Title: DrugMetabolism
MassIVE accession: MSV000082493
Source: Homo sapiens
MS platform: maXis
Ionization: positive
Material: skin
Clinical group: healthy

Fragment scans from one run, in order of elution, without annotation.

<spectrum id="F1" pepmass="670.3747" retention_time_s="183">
<mz>89.053 193.084 337.124 359.153 375.249 379.233 445.158 447.007 597.356 636.255 667.337 667.566 668.383 670.377</mz>
<ab>0.138 0.126 0.159 0.150 0.150 0.153 0.118 0.135 0.132 0.129 0.271 0.150 0.171 1.000</ab>
</spectrum>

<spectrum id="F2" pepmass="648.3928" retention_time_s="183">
<mz>89.056 133.082 149.057 181.048 199.117 253.107 335.193 337.105 337.196 338.104 365.134 443.169 645.276 645.340</mz>
<ab>0.059 0.093 0.032 0.047 0.033 0.039 0.060 1.000 0.057 0.167 0.058 0.036 0.042 0.036</ab>
</spectrum>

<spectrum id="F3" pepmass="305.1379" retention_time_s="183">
<mz>135.076 156.108 173.051 209.106 218.106 222.111 240.136 253.176 267.172 287.140 287.176 303.159 303.198 305.137</mz>
<ab>0.087 0.087 0.093 0.136 0.096 0.096 0.099 0.087 0.087 0.116 0.090 0.194 0.130 1.000</ab>
</spectrum>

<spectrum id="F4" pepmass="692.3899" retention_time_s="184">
<mz>89.057 165.091 227.023 294.126 349.198 351.182 365.198 378.201 379.159 379.206 381.186 689.357 690.405 692.388</mz>
<ab>0.287 0.257 0.153 0.153 0.218 0.241 0.214 0.161 0.226 0.203 0.161 0.157 0.295 1.000</ab>
</spectrum>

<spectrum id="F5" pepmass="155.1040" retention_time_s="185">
<mz>85.022 93.066 95.080 99.040 101.055 105.028 109.095 113.052 113.090 119.083 127.106 137.089 141.064 155.104</mz>
<ab>0.326 0.207 0.775 0.076 0.117 0.128 0.510 0.076 0.082 0.321 0.087 0.292 0.090 1.000</ab>
</spectrum>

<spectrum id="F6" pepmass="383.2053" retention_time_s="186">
<mz>123.038 209.114 218.110 225.110 267.127 276.138 281.139 295.135 347.198 363.183 367.259 381.186 381.225 383.207</mz>
<ab>0.786 0.165 0.122 0.223 0.147 0.113 0.113 0.110 0.119 0.110 0.125 0.608 0.566 1.000</ab>
</spectrum>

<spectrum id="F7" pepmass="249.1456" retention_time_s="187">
<mz>111.076 119.079 169.063 172.036 172.088 179.110 192.100 195.068 197.015 213.095 224.079 229.123 233.117 249.146</mz>
<ab>0.037 0.041 0.045 0.049 0.036 0.025 0.036 0.031 0.024 0.039 0.027 0.040 0.035 1.000</ab>
</spectrum>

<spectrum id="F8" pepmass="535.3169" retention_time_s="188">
<mz>89.057 102.062 133.083 146.091 155.100 177.110 189.094 221.143 233.079 243.152 266.101 337.113 532.325 533.280</mz>
<ab>0.493 0.592 1.000 0.368 0.184 0.801 0.194 0.294 0.184 0.274 0.194 0.308 0.194 0.652</ab>
</spectrum>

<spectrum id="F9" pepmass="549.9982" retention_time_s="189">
<mz>80.049 89.055 102.064 124.072 133.082 177.109 199.128 233.079 243.160 337.105 338.110 533.281 547.243 548.240</mz>
<ab>0.093 0.260 0.088 0.086 0.534 0.151 0.081 0.239 0.103 1.000 0.204 0.086 0.155 0.137</ab>
</spectrum>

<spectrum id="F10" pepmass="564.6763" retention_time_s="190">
<mz>80.049 89.054 102.063 111.069 124.078 133.087 155.099 177.110 249.147 265.171 337.105 337.203 338.106 365.131</mz>
<ab>0.194 0.410 0.156 0.179 0.197 0.251 0.295 0.396 0.272 0.127 1.000 0.182 0.275 0.147</ab>
</spectrum>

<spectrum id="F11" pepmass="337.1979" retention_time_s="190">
<mz>207.083 223.057 234.105 237.146 241.078 263.157 297.106 303.165 304.198 318.211 321.164 334.847 335.179 337.200</mz>
<ab>0.028 0.025 0.029 0.025 0.031 0.024 0.028 0.024 0.024 0.033 0.031 0.024 0.217 1.000</ab>
</spectrum>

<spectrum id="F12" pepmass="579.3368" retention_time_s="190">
<mz>89.053 102.065 124.074 133.083 155.097 177.109 188.102 199.126 219.128 263.125 337.104 338.111 577.302 577.336</mz>
<ab>0.571 0.211 0.273 1.000 0.246 0.640 0.187 0.332 0.187 0.218 0.484 0.661 0.384 0.588</ab>
</spectrum>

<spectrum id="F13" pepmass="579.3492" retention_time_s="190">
<mz>89.054 133.083 155.096 166.090 177.110 199.126 265.142 267.145 337.103 337.194 338.109 365.138 577.333 579.353</mz>
<ab>0.265 0.478 0.197 0.306 0.593 0.186 0.216 0.178 0.219 0.188 0.188 0.229 0.702 1.000</ab>
</spectrum>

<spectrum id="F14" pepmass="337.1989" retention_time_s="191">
<mz>107.078 157.055 182.031 186.083 264.129 275.069 275.171 279.122 279.154 305.209 320.205 335.124 335.186 337.199</mz>
<ab>0.038 0.024 0.029 0.029 0.027 0.030 0.028 0.025 0.024 0.026 0.026 0.043 0.268 1.000</ab>
</spectrum>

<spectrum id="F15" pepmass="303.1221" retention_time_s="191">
<mz>86.059 130.086 143.106 201.095 238.177 245.073 249.192 261.118 283.157 291.121 295.050 301.142 301.203 303.120</mz>
<ab>0.096 0.102 0.125 0.102 0.099 0.109 0.106 0.132 0.086 0.083 0.096 0.092 0.129 1.000</ab>
</spectrum>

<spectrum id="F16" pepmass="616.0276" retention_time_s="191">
<mz>89.052 131.079 133.084 166.085 177.108 239.163 265.165 337.099 475.995 477.994 540.000 613.307 613.363 614.345</mz>
<ab>0.324 0.200 1.000 0.268 0.584 0.196 0.216 0.312 0.184 0.188 0.260 0.260 0.248 0.184</ab>
</spectrum>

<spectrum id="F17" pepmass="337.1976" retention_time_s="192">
<mz>84.077 99.077 129.078 173.140 195.041 215.073 257.132 277.146 288.088 315.181 329.152 335.185 335.223 337.197</mz>
<ab>0.036 0.036 0.035 0.033 0.036 0.048 0.036 0.049 0.038 0.036 0.035 0.433 0.073 1.000</ab>
</spectrum>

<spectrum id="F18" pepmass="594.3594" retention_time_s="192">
<mz>133.084 177.111 191.068 199.121 263.162 353.200 417.148 439.130 443.356 573.254 577.327 591.239 591.315 592.313</mz>
<ab>0.525 0.888 0.787 0.612 0.762 0.488 0.687 0.512 0.600 0.537 0.587 0.687 1.000 0.500</ab>
</spectrum>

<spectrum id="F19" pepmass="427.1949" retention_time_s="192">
<mz>109.066 123.089 153.090 161.094 265.100 275.128 308.159 351.212 391.252 410.175 425.185 425.213 425.248 427.193</mz>
<ab>0.093 0.090 0.136 0.111 0.113 0.090 0.126 0.098 0.163 0.106 0.173 0.201 0.163 1.000</ab>
</spectrum>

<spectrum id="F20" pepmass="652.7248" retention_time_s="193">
<mz>133.085 335.182 337.104 338.110 650.324</mz>
<ab>0.036 0.104 1.000 0.132 0.033</ab>
</spectrum>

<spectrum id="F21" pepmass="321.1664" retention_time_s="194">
<mz>123.039 128.066 133.097 151.108 155.069 233.111 235.129 236.108 245.105 302.183 308.082 319.151 319.189 321.165</mz>
<ab>0.084 0.047 0.047 0.047 0.078 0.051 0.062 0.048 0.053 0.087 0.056 0.203 0.069 1.000</ab>
</spectrum>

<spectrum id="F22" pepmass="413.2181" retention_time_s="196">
<mz>127.069 149.088 161.138 171.126 211.072 289.109 337.168 351.215 367.186 375.251 377.279 411.191 411.270 413.219</mz>
<ab>0.077 0.068 0.064 0.068 0.064 0.062 0.102 0.087 0.075 0.111 0.075 0.232 0.096 1.000</ab>
</spectrum>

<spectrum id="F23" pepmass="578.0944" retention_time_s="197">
<mz>102.065 124.076 144.074 177.107 227.132 263.126 265.146 335.182 337.103 338.108 361.195 365.134 366.136 575.292</mz>
<ab>0.273 0.193 0.180 0.208 0.242 0.171 0.171 0.239 1.000 0.161 0.177 0.550 0.248 0.273</ab>
</spectrum>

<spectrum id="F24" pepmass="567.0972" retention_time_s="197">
<mz>89.055 134.087 184.070 251.119 325.154 335.180 336.184 337.103 338.111 353.199 496.153 564.281 565.299 565.373</mz>
<ab>0.167 0.087 0.081 0.099 0.083 0.143 0.091 1.000 0.292 0.079 0.081 0.206 0.619 0.851</ab>
</spectrum>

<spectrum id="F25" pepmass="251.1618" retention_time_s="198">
<mz>83.040 141.092 155.064 159.068 173.991 191.103 213.113 214.119 221.069 232.078 233.115 233.152 233.187 251.161</mz>
<ab>0.028 0.019 0.019 0.017 0.017 0.030 0.019 0.019 0.023 0.027 0.046 0.019 0.017 1.000</ab>
</spectrum>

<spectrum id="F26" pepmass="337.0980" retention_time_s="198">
<mz>155.034 167.052 179.141 181.079 231.146 256.086 259.103 289.157 293.226 297.092 320.201 335.089 335.116 335.181</mz>
<ab>0.050 0.041 0.039 0.041 0.049 0.066 0.044 0.047 0.044 0.049 0.047 0.088 0.058 1.000</ab>
</spectrum>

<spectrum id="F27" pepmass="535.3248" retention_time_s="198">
<mz>80.046 177.111 193.086 251.161 295.097 307.155 337.102 375.124 483.339 515.200 532.290 533.271 533.314 535.322</mz>
<ab>0.137 0.117 0.146 0.114 0.114 0.117 0.251 0.108 0.111 0.111 0.155 0.570 0.500 1.000</ab>
</spectrum>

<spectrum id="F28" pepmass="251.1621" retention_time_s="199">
<mz>125.020 135.076 139.106 174.084 177.122 191.105 195.029 223.059 229.101 231.121 237.103 238.095 239.087 251.162</mz>
<ab>0.042 0.040 0.032 0.039 0.037 0.049 0.042 0.042 0.105 0.034 0.032 0.045 0.032 1.000</ab>
</spectrum>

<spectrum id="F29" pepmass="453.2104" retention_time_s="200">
<mz>179.065 181.103 189.119 297.129 335.185 336.182 363.234 369.132 377.193 393.223 394.209 450.258 451.265 453.210</mz>
<ab>0.063 0.070 0.051 0.075 0.166 0.059 0.059 0.051 0.084 0.140 0.058 0.088 1.000 0.671</ab>
</spectrum>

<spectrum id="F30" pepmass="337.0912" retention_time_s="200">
<mz>125.093 127.110 165.055 167.106 192.110 195.052 238.089 253.119 257.195 295.093 316.696 317.234 335.181 335.217</mz>
<ab>0.080 0.051 0.054 0.075 0.072 0.054 0.059 0.054 0.058 0.077 0.052 0.051 1.000 0.166</ab>
</spectrum>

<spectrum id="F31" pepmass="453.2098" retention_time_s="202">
<mz>155.104 163.072 209.083 235.094 237.143 261.112 291.155 293.184 309.163 335.184 377.192 451.194 451.269 453.211</mz>
<ab>0.045 0.052 0.041 0.049 0.039 0.045 0.071 0.058 0.055 0.216 0.058 0.156 0.818 1.000</ab>
</spectrum>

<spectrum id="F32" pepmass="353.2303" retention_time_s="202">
<mz>109.061 125.093 149.092 180.073 190.093 197.114 235.087 236.095 244.094 331.060 333.211 351.186 351.223 353.230</mz>
<ab>0.020 0.024 0.024 0.019 0.024 0.019 0.027 0.019 0.027 0.019 0.022 0.063 0.153 1.000</ab>
</spectrum>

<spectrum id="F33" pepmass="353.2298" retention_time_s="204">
<mz>85.069 101.059 111.075 207.099 225.115 227.073 231.947 270.123 279.160 334.211 351.140 351.184 351.215 353.230</mz>
<ab>0.032 0.031 0.032 0.033 0.034 0.030 0.032 0.032 0.037 0.045 0.045 0.054 0.123 1.000</ab>
</spectrum>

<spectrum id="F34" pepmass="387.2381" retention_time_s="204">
<mz>125.050 125.093 135.077 163.073 171.101 213.153 276.157 281.078 309.211 325.204 333.208 349.241 351.216 387.238</mz>
<ab>0.117 0.158 0.148 0.139 0.214 0.145 0.136 0.129 0.114 0.120 0.117 0.139 0.262 1.000</ab>
</spectrum>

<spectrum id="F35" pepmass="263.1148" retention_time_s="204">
<mz>186.093 190.076 253.021 261.108 263.115</mz>
<ab>0.034 0.035 0.035 1.000 0.340</ab>
</spectrum>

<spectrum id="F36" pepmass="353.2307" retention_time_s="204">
<mz>111.079 125.094 159.102 188.002 198.138 213.956 230.102 235.112 247.124 270.138 275.116 323.159 351.208 353.230</mz>
<ab>0.038 0.040 0.038 0.035 0.039 0.036 0.038 0.048 0.039 0.036 0.041 0.039 0.239 1.000</ab>
</spectrum>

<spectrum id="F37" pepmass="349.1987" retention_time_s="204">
<mz>125.093 127.109 155.103 185.091 191.096 257.080 259.144 264.179 333.195 346.888 347.149 347.183 347.684 349.199</mz>
<ab>0.021 0.017 0.027 0.016 0.017 0.018 0.018 0.021 0.022 0.022 0.114 0.099 0.018 1.000</ab>
</spectrum>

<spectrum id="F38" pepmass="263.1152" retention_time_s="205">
<mz>261.108 263.114</mz>
<ab>1.000 0.311</ab>
</spectrum>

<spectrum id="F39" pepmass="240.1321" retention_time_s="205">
<mz>105.029 117.087 123.040 163.073 164.077</mz>
<ab>0.200 0.110 0.039 1.000 0.116</ab>
</spectrum>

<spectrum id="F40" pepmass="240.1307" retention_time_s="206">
<mz>105.029 117.087 163.073 164.077</mz>
<ab>0.204 0.114 1.000 0.090</ab>
</spectrum>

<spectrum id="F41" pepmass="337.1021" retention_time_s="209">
<mz>85.026 140.139 167.070 172.068 195.089 197.052 233.114 235.096 250.061 293.176 307.150 335.175 335.218 337.105</mz>
<ab>0.009 0.009 0.015 0.009 0.012 0.010 0.010 0.012 0.009 0.012 0.009 0.019 0.030 1.000</ab>
</spectrum>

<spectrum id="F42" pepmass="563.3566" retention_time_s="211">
<mz>189.114 261.108 269.710 308.162 337.109 338.105 351.202 406.212 479.090 546.397 560.324 561.224 561.339 563.361</mz>
<ab>0.071 0.079 0.073 0.076 0.352 0.085 0.073 0.090 0.076 0.076 0.157 0.119 0.765 1.000</ab>
</spectrum>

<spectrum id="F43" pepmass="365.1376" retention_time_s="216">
<mz>83.080 97.098 151.110 210.071 230.073 252.108 293.209 303.050 320.190 347.183 357.156 363.172 363.215 365.137</mz>
<ab>0.018 0.025 0.041 0.018 0.020 0.028 0.024 0.024 0.023 0.030 0.022 0.032 0.151 1.000</ab>
</spectrum>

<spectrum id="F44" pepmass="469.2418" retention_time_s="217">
<mz>95.045 143.122 167.101 183.099 261.110 286.135 305.062 351.680 443.150 449.240 466.286 467.228 467.260 469.241</mz>
<ab>0.068 0.068 0.079 0.122 0.087 0.061 0.068 0.068 0.066 0.119 0.084 0.145 0.224 1.000</ab>
</spectrum>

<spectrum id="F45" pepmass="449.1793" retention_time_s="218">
<mz>172.111 181.091 215.023 221.100 256.005 293.175 309.144 309.177 319.158 333.175 429.254 447.232 447.297 449.178</mz>
<ab>0.077 0.076 0.066 0.092 0.059 0.069 0.072 0.072 0.064 0.084 0.171 0.309 0.092 1.000</ab>
</spectrum>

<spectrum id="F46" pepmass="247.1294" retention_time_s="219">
<mz>98.102 99.066 117.083 124.042 128.984 173.156 200.062 214.100 219.112 220.025 237.108 247.130</mz>
<ab>0.075 0.063 0.108 0.069 0.066 0.096 0.093 0.087 0.135 0.057 0.102 1.000</ab>
</spectrum>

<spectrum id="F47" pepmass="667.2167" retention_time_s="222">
<mz>107.080 212.098 299.180 337.049 337.102 338.108 351.179 353.099 354.105 469.180 509.293 664.379 665.348 665.406</mz>
<ab>0.063 0.060 0.046 0.047 0.651 0.154 0.050 1.000 0.286 0.058 0.046 0.073 0.145 0.081</ab>
</spectrum>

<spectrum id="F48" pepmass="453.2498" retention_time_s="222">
<mz>155.102 165.106 171.096 204.147 209.113 243.153 245.066 348.712 395.210 450.234 450.265 451.269 451.310 453.247</mz>
<ab>0.105 0.089 0.086 0.084 0.165 0.084 0.086 0.086 0.098 0.124 0.091 0.553 0.096 1.000</ab>
</spectrum>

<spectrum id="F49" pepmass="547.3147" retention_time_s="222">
<mz>221.152 233.082 335.188 337.105 338.113 359.201 373.223 511.336 512.300 529.309 544.329 545.271 545.311 545.350</mz>
<ab>0.124 0.142 0.209 1.000 0.272 0.124 0.252 0.146 0.137 0.268 0.160 0.236 0.277 0.583</ab>
</spectrum>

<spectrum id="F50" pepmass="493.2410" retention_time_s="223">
<mz>123.081 165.125 223.131 328.154 337.170 449.172 453.248 459.309 476.295 477.255 478.301 491.260 491.293 493.241</mz>
<ab>0.023 0.025 0.025 0.031 0.032 0.024 0.023 0.027 0.028 0.036 0.036 0.172 0.114 1.000</ab>
</spectrum>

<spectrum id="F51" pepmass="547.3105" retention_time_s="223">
<mz>189.103 217.139 227.127 337.103 338.106 341.202 359.209 373.220 387.241 388.198 511.281 529.304 545.282 545.342</mz>
<ab>0.291 0.224 0.680 1.000 0.490 0.345 0.577 0.241 0.357 0.232 0.241 0.851 0.340 0.755</ab>
</spectrum>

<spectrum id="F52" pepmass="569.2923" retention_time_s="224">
<mz>153.086 163.110 210.116 245.139 251.124 409.211 439.242 566.286 566.340 566.381 567.282 567.316 567.374 569.291</mz>
<ab>0.066 0.062 0.088 0.069 0.078 0.060 0.065 0.062 0.126 0.260 0.125 0.246 0.079 1.000</ab>
</spectrum>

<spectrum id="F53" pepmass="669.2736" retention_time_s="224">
<mz>227.122 337.106 337.196 338.106 339.116 353.100 354.103 499.238 609.262 610.258 666.311 667.341 667.417 669.275</mz>
<ab>0.047 1.000 0.111 0.311 0.073 0.861 0.156 0.049 0.121 0.085 0.097 0.152 0.070 0.641</ab>
</spectrum>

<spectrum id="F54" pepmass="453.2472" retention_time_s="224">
<mz>125.055 131.046 148.113 173.090 179.999 181.120 273.192 290.152 331.655 350.661 451.231 451.264 451.320 453.244</mz>
<ab>0.057 0.066 0.063 0.057 0.061 0.071 0.064 0.104 0.066 0.063 0.393 0.353 0.063 1.000</ab>
</spectrum>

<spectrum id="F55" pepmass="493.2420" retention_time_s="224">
<mz>81.064 175.109 229.161 333.163 356.121 397.156 401.234 409.180 423.301 459.184 474.289 490.269 491.295 493.241</mz>
<ab>0.073 0.079 0.064 0.087 0.064 0.069 0.077 0.064 0.089 0.064 0.087 0.067 0.366 1.000</ab>
</spectrum>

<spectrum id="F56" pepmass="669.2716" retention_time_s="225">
<mz>169.097 337.104 351.179 353.097 354.105 503.260 522.697 549.217 610.247 666.348 666.385 667.333 667.400 669.275</mz>
<ab>0.091 0.560 0.145 0.352 0.299 0.101 0.097 0.116 0.166 0.128 0.139 0.175 0.101 1.000</ab>
</spectrum>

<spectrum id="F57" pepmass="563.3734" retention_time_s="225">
<mz>191.106 249.144 251.130 335.230 337.099 365.145 385.257 387.243 405.173 447.261 505.318 547.380 561.257 561.343</mz>
<ab>0.065 0.067 0.071 0.081 0.142 0.112 0.093 0.085 0.075 0.132 0.075 0.067 0.073 1.000</ab>
</spectrum>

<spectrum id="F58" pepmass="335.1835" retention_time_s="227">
<mz>121.098 135.108 149.007 150.057 163.070 192.081 207.138 213.078 241.153 264.160 279.227 303.029 333.168 335.184</mz>
<ab>0.056 0.046 0.047 0.074 0.065 0.047 0.049 0.052 0.049 0.047 0.097 0.049 0.193 1.000</ab>
</spectrum>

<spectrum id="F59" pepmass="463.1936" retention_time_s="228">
<mz>189.124 217.031 262.251 280.271 313.153 316.239 318.129 321.127 381.924 429.302 438.169 461.239 461.291 463.194</mz>
<ab>0.040 0.038 0.055 0.048 0.042 0.041 0.067 0.052 0.040 0.047 0.038 0.096 0.117 1.000</ab>
</spectrum>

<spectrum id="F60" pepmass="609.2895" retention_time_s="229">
<mz>289.130 291.122 337.108 337.238 353.191 365.133 389.243 430.240 435.226 446.190 606.331 607.313 607.376 609.288</mz>
<ab>0.067 0.080 0.130 0.126 0.072 0.110 0.067 0.072 0.061 0.064 0.143 0.241 0.130 1.000</ab>
</spectrum>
